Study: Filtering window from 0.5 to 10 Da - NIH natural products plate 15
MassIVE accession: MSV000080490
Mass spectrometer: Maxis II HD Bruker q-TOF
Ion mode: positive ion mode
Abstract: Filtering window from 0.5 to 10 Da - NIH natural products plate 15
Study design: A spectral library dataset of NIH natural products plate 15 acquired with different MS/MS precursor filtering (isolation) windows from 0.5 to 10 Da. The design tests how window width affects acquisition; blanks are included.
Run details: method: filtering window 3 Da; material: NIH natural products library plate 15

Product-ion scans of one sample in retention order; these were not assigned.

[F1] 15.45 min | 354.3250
[61.0111,0.06] [75.0260,0.08] [77.0057,0.15] [79.0216,0.09] [85.0457,0.03] [89.0423,0.06] [95.0163,0.06] [97.0476,0.07] [97.1004,0.03] [99.0623,0.25] [101.0424,0.10] [107.0517,0.04] [111.0624,0.06] [113.0779,0.35] [114.0790,0.03] [117.0727,0.23] [121.0670,0.04] [127.0933,0.08] [129.0726,0.12] [131.0891,0.23] [132.0914,0.03] [135.0838,0.08] [145.1041,0.04] [147.0851,0.12] [148.0856,0.03] [149.1021,0.04] [167.1232,0.03] [285.2596,0.04] [295.2803,0.25] [296.2846,0.06] [313.2917,0.68] [314.2954,0.16] [315.2969,0.04] [331.3036,1.00] [332.3044,0.23] [349.3217,0.03]

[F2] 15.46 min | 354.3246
[75.0264,0.11] [77.0061,0.13] [79.0223,0.06] [85.0471,0.07] [89.0420,0.06] [93.0351,0.05] [95.0154,0.05] [97.0462,0.06] [97.1000,0.04] [99.0624,0.28] [101.0416,0.18] [103.0564,0.05] [107.0528,0.05] [111.0622,0.04] [111.1179,0.03] [113.0783,0.35] [114.0800,0.03] [115.0564,0.04] [117.0734,0.23] [121.0706,0.04] [127.0941,0.06] [129.0729,0.08] [131.0882,0.18] [135.0848,0.03] [145.1041,0.04] [147.0830,0.11] [149.1019,0.03] [161.1005,0.03] [295.2810,0.34] [296.2832,0.07] [313.2922,0.69] [314.2939,0.19] [315.2920,0.04] [331.3028,1.00] [332.3032,0.29] [333.3058,0.04]

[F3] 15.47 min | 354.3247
[61.0139,0.05] [75.0264,0.08] [77.0064,0.12] [79.0216,0.05] [85.1000,0.03] [89.0416,0.05] [93.0349,0.04] [95.0171,0.05] [97.0507,0.06] [97.0990,0.03] [99.0629,0.15] [101.0420,0.09] [103.0578,0.06] [107.0494,0.03] [111.0621,0.07] [111.1200,0.03] [113.0785,0.27] [117.0728,0.21] [118.0777,0.04] [121.0694,0.04] [127.0941,0.07] [129.0740,0.06] [131.0889,0.20] [132.0913,0.03] [135.0822,0.05] [141.1096,0.03] [145.1031,0.08] [147.0845,0.10] [295.2801,0.25] [296.2829,0.04] [313.2925,0.64] [314.2949,0.14] [331.3017,1.00] [332.3044,0.21] [333.3018,0.03] [349.3199,0.04]

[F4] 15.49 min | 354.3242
[61.0097,0.04] [75.0266,0.11] [77.0065,0.16] [78.0058,0.03] [79.0196,0.06] [85.0477,0.04] [85.1031,0.03] [89.0436,0.05] [93.0365,0.06] [95.0154,0.10] [97.0452,0.05] [97.1017,0.03] [99.0624,0.33] [101.0427,0.14] [103.0565,0.04] [111.0612,0.05] [111.1181,0.04] [113.0776,0.27] [117.0728,0.22] [127.0929,0.08] [129.0707,0.03] [131.0889,0.27] [132.0910,0.04] [135.0812,0.04] [141.1095,0.04] [145.1055,0.08] [147.0831,0.10] [245.2321,0.03] [295.2802,0.28] [296.2892,0.05] [313.2925,0.71] [314.2953,0.16] [331.3029,1.00] [332.3084,0.26] [333.3011,0.04] [349.3161,0.06]

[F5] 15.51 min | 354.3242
[61.0107,0.06] [75.0261,0.14] [77.0057,0.18] [79.0201,0.05] [85.0453,0.04] [89.0418,0.07] [93.0358,0.07] [95.0155,0.05] [97.0461,0.05] [97.1008,0.05] [99.0621,0.29] [100.0641,0.04] [101.0409,0.11] [103.0574,0.07] [111.0635,0.05] [113.0776,0.29] [115.0559,0.03] [117.0732,0.28] [121.0666,0.05] [127.0944,0.08] [129.0717,0.05] [131.0887,0.24] [135.0838,0.04] [143.0843,0.03] [145.1050,0.09] [147.0838,0.11] [239.2181,0.03] [245.2291,0.03] [295.2799,0.30] [296.2876,0.08] [313.2917,0.74] [314.2933,0.15] [331.3012,1.00] [332.3029,0.28] [333.3063,0.06] [349.3158,0.05]

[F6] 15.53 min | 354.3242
[61.0101,0.08] [75.0257,0.15] [77.0061,0.13] [79.0222,0.06] [83.0860,0.03] [85.0470,0.09] [85.1049,0.03] [89.0415,0.11] [93.0393,0.04] [95.0157,0.07] [97.1031,0.06] [99.0623,0.35] [101.0406,0.16] [107.0529,0.07] [111.0619,0.07] [111.1160,0.04] [113.0782,0.34] [115.0575,0.05] [117.0726,0.32] [118.0743,0.04] [127.0941,0.11] [129.0745,0.08] [131.0878,0.30] [132.0946,0.03] [135.0811,0.04] [141.1098,0.04] [145.1033,0.05] [147.0833,0.12] [149.0989,0.05] [295.2805,0.35] [296.2826,0.08] [313.2928,0.69] [314.2912,0.17] [331.3017,1.00] [332.3056,0.23] [349.3081,0.05]

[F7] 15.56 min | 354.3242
[61.0175,0.06] [75.0257,0.09] [77.0052,0.25] [79.0226,0.05] [83.0872,0.05] [89.0429,0.09] [93.0369,0.07] [95.0164,0.10] [97.0442,0.04] [99.0623,0.26] [101.0421,0.11] [103.0579,0.05] [107.0523,0.03] [111.0626,0.03] [111.1166,0.08] [113.0776,0.31] [115.0569,0.03] [117.0732,0.22] [121.0678,0.06] [127.0936,0.12] [129.0741,0.09] [131.0895,0.32] [132.0885,0.04] [135.0851,0.03] [145.1051,0.05] [147.0848,0.11] [149.0990,0.04] [245.2274,0.03] [285.2564,0.04] [295.2828,0.28] [296.2831,0.06] [313.2920,0.67] [314.2945,0.15] [331.3033,1.00] [332.3048,0.27] [333.2990,0.04]

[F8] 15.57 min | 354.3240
[75.0279,0.14] [77.0062,0.08] [79.0200,0.11] [83.0961,0.04] [85.0482,0.05] [85.1034,0.08] [89.0406,0.13] [95.0164,0.07] [97.0462,0.07] [97.1034,0.06] [99.0626,0.37] [101.0440,0.10] [107.0514,0.06] [111.0620,0.09] [111.1153,0.12] [113.0775,0.39] [114.0798,0.07] [117.0721,0.31] [121.0674,0.07] [127.0907,0.11] [129.0733,0.11] [131.0882,0.17] [141.1150,0.09] [147.0847,0.10] [173.1342,0.05] [225.2016,0.04] [285.2633,0.07] [295.2844,0.32] [296.2776,0.08] [313.2920,0.62] [313.3284,0.06] [314.2966,0.21] [315.3019,0.04] [331.3020,1.00] [332.3111,0.24] [349.3037,0.08]

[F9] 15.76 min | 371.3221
[71.0862,0.08] [101.0588,0.24] [111.0447,0.31] [111.0815,0.02] [113.1484,0.02] [129.0550,1.00] [130.0599,0.12] [147.0640,0.24] [241.1803,0.06] [259.1911,0.03] [266.9969,0.05] [285.0063,0.05] [324.3640,0.02] [355.0705,0.04]

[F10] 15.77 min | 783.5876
[301.1384,0.02] [364.1551,0.06] [365.1527,0.02] [393.2972,1.00] [394.3006,0.17] [413.2652,0.61] [414.2698,0.15]

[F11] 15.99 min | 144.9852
[103.9541,0.11] [121.9666,1.00] [123.9656,0.16] [131.9615,0.43] [133.9595,0.04] [144.9823,0.17]

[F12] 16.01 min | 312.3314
[81.0682,0.01] [139.1119,0.01] [143.9670,0.01] [151.9652,0.01] [163.0428,0.01] [169.0907,0.01] [171.9852,0.01] [176.0128,0.01] [190.8934,0.01] [195.1717,0.01] [209.0139,0.01] [210.1852,0.01] [218.8729,0.01] [219.2142,0.01] [229.1577,0.01] [232.8709,0.01] [236.0884,0.01] [237.2290,0.01] [241.7233,0.01] [245.0758,0.01] [257.0503,0.01] [271.1109,0.01] [271.2663,0.12] [272.0347,0.01] [278.8705,0.01] [293.0518,0.01] [293.9338,0.01] [299.2572,0.01] [302.8408,0.01] [312.3275,1.00]

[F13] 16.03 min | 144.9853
[103.9552,0.13] [121.9661,1.00] [122.9701,0.06] [123.9649,0.15] [131.9630,0.32] [133.9590,0.05] [144.9830,0.15]

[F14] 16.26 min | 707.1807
[284.8147,0.27] [299.0570,0.46] [299.0699,0.75] [299.0808,0.41] [346.9957,0.27] [355.0671,0.40] [357.0698,1.00] [358.0619,0.72] [359.0244,0.26] [359.0623,0.56] [362.0354,0.28] [373.0916,0.95] [375.0976,0.38] [431.0878,0.55] [432.0949,0.34] [449.1151,0.36] [622.0260,0.46] [664.0706,0.27]

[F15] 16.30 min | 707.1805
[90.9798,0.02] [145.0855,0.02] [168.1126,0.03] [188.9022,0.03] [190.9020,0.04] [191.9085,0.03] [214.1026,0.03] [226.9454,0.03] [242.8466,0.03] [274.0945,0.03] [284.8156,0.03] [286.8172,0.03] [302.8306,0.02] [311.2073,0.03] [340.0844,0.02] [342.2986,0.03] [344.1764,0.03] [352.9539,0.02] [356.0657,0.05] [369.2182,0.03] [370.9046,0.04] [371.8201,0.02] [414.9610,0.03] [417.8369,0.03] [432.1013,0.03] [446.1305,0.02] [521.3888,0.02] [534.2767,0.03] [579.9919,0.04] [580.9802,0.04] [601.5881,0.03] [615.3816,0.02] [622.0266,0.05] [623.0289,0.03] [670.2081,0.03] [707.1721,1.00]

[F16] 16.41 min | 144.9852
[62.9296,0.03] [103.9554,0.13] [121.9661,1.00] [122.9672,0.03] [123.9638,0.14] [131.9621,0.34] [133.9615,0.04] [144.9832,0.19]

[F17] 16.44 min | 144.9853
[62.9309,0.03] [103.9557,0.17] [121.9665,1.00] [123.9647,0.17] [131.9622,0.32] [133.9606,0.05] [144.9820,0.15]

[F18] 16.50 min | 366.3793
[83.0862,0.03] [102.0928,0.04] [284.2952,1.00] [285.2987,0.16]

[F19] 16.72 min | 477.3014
[91.0562,0.03] [147.1161,0.06] [253.0419,0.36] [254.0466,0.04] [271.0466,0.03] [309.1071,0.71] [310.1069,0.12] [365.1681,1.00] [366.1702,0.13] [383.1754,0.02] [421.2314,0.20]

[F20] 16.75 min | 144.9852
[62.9289,0.03] [103.9559,0.16] [121.9664,1.00] [122.9684,0.04] [123.9652,0.16] [131.9623,0.38] [133.9602,0.06] [144.9827,0.15]

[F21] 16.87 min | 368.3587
[101.0594,0.03] [282.3151,1.00] [283.3196,0.17] [298.3126,0.03] [308.3315,0.09] [326.3409,0.50] [327.3401,0.09]

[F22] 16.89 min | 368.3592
[101.0585,0.03] [282.3153,1.00] [283.3170,0.17] [298.3095,0.02] [308.3279,0.08] [309.3385,0.02] [326.3400,0.47] [327.3460,0.16]

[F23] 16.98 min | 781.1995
[115.0772,0.25] [117.0928,0.22] [175.1374,0.30] [223.0694,0.27] [283.0420,0.12] [284.0496,0.11] [287.0021,0.16] [299.0628,0.36] [301.0627,0.12] [325.8083,0.11] [355.0617,0.19] [356.0679,0.34] [357.0592,0.45] [358.0743,1.00] [359.0747,0.25] [361.0261,0.13] [363.0314,0.12] [371.1161,0.14] [372.1019,0.18] [373.1121,0.30] [374.1064,0.16] [375.0951,0.30] [429.0835,0.17] [431.0849,0.26] [432.0842,0.12] [447.1172,0.13] [448.1181,0.18] [449.1035,0.14] [506.1007,0.12]

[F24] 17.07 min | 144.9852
[62.9284,0.03] [103.9551,0.14] [105.9547,0.03] [121.9663,1.00] [122.9683,0.03] [123.9637,0.15] [131.9621,0.37] [133.9606,0.06] [144.9815,0.13]

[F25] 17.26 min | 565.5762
[281.2946,0.41] [282.2798,1.00] [283.2831,0.14] [299.3055,0.80] [300.3090,0.12] [309.3266,0.37] [310.3102,0.93] [311.3127,0.14] [327.3365,0.73] [328.3394,0.12] [547.5552,0.02]

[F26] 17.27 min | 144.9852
[62.9309,0.03] [103.9555,0.17] [105.9518,0.02] [121.9662,1.00] [122.9686,0.04] [123.9653,0.17] [131.9625,0.40] [133.9626,0.05] [144.9829,0.24]

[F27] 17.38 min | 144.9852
[62.9297,0.03] [103.9555,0.17] [121.9660,1.00] [123.9642,0.17] [131.9614,0.36] [133.9606,0.05] [144.9824,0.18]

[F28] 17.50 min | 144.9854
[62.9314,0.02] [103.9553,0.16] [121.9659,1.00] [122.9717,0.03] [123.9640,0.16] [131.9614,0.41] [133.9603,0.05] [144.9826,0.18]

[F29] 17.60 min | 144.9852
[103.9555,0.13] [105.9548,0.02] [121.9664,1.00] [122.9679,0.05] [123.9643,0.16] [131.9618,0.45] [133.9605,0.07] [144.9827,0.23]

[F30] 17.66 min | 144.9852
[62.9290,0.03] [103.9557,0.13] [105.9528,0.03] [121.9663,1.00] [123.9649,0.13] [131.9626,0.41] [133.9598,0.05] [144.9827,0.19]
